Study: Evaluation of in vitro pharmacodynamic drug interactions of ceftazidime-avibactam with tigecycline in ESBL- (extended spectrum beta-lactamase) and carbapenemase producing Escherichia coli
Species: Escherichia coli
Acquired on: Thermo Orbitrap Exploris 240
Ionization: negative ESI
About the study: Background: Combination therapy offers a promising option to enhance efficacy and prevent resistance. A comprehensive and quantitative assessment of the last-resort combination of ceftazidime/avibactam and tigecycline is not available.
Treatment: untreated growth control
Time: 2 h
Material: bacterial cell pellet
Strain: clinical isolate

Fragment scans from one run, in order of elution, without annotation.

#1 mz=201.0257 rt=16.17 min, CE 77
m/z 59.0140 = 100 | 66.4688 = 5 | 69.8617 = 6 | 84.2564 = 4 | 95.6510 = 6 | 124.5260 = 4 | 143.0298 = 6 | 157.0352 = 11.

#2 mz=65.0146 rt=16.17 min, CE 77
m/z 40.1449 = 5 | 65.0146 = 100.

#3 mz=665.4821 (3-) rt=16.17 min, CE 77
m/z 151.7685 = 80 | 199.2049 = 77 | 344.6407 = 83 | 593.1156 = 100 | 877.8815 = 88.

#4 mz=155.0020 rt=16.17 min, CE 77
m/z 76.9704 = 100.

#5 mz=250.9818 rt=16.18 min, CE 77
m/z 57.9528 = 85 | 82.0273 = 100 | 92.0055 = 79 | 174.1837 = 84 | 178.9837 = 93.

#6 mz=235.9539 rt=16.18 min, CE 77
m/z 53.1251 = 48 | 59.0141 = 100 | 218.6198 = 42.

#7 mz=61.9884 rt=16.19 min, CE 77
m/z 45.9936 = 7 | 61.9885 = 100.

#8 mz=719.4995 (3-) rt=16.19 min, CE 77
m/z 152.9961 = 99 | 393.9578 = 83 | 690.6389 = 84 | 868.4124 = 91 | 1047.1356 = 82 | 1635.0056 = 85 | 1743.9952 = 100 | 2140.1035 = 99.

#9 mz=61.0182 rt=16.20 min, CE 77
m/z 60.9935 = 1 | 61.0182 = 100.

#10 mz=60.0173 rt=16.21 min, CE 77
m/z 60.0173 = 100.

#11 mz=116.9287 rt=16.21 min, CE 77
m/z 73.0295 = 6 | 99.9260 = 32 | 116.9288 = 100.

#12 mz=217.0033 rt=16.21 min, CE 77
m/z 59.0139 = 100 | 159.0331 = 7 | 174.9930 = 33 | 217.0035 = 9.
